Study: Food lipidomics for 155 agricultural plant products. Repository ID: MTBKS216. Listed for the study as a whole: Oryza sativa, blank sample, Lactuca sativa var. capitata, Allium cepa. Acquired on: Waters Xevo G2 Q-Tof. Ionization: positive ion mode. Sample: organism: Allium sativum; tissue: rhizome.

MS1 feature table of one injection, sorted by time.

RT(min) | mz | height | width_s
11.18 | 149.9327 | 8.5e2 | 8
11.18 | 244.2108 | 2.6e2 | 2
11.19 | 128.1113 | 3.7e2 | 4
11.20 | 170.1320 | 8.9e2 | 8
11.21 | 450.3551 | 4.1e2 | 4
11.21 | 151.1220 | 4.1e2 | 2
11.21 | 338.3451 | 4.0e2 | 2
11.22 | 207.1681 | 3.4e2 | 2
11.22 | 715.5166 | 2.6e2 | 3
11.22 | 237.1831 | 2.6e2 | 2
11.23 | 251.1299 | 3.8e2 | 3
11.23 | 758.5689 | 3.3e2 | 5
11.24 | 183.1517 | 9.0e2 | 7
11.24 | 158.1530 | 3.9e2 | 2
11.24 | 149.0252 | 8.0e2 | 6
11.25 | 450.3681 | 4.9e2 | 2
11.25 | 279.1566 | 4.6e2 | 2
11.25 | 392.2848 | 4.6e2 | 4
11.25 | 427.3653 | 3.5e2 | 3
11.26 | 427.3800 | 5.9e2 | 4
11.26 | 206.1495 | 3.3e2 | 1
11.27 | 114.0893 | 3.2e2 | 1
11.27 | 158.1487 | 2.7e2 | 3
11.27 | 171.1533 | 4.5e2 | 2
11.27 | 338.3388 | 2.8e2 | 3
11.28 | 413.2669 | 4.7e2 | 1
11.28 | 156.1350 | 3.1e2 | 1
11.28 | 155.1213 | 2.7e2 | 1
11.28 | 147.9295 | 6.6e2 | 2
11.29 | 149.9349 | 6.3e2 | 2
11.30 | 188.9588 | 9.0e2 | 5
11.30 | 190.9605 | 8.2e2 | 16
11.30 | 149.0262 | 6.9e2 | 5
11.30 | 139.1239 | 5.3e2 | 5
11.30 | 111.0943 | 3.7e2 | 2
11.31 | 301.2149 | 4.5e2 | 2
11.31 | 209.0810 | 3.2e2 | 1
11.31 | 206.1553 | 3.2e2 | 3
11.31 | 167.0350 | 5.6e2 | 3
11.31 | 152.0777 | 2.9e2 | 1
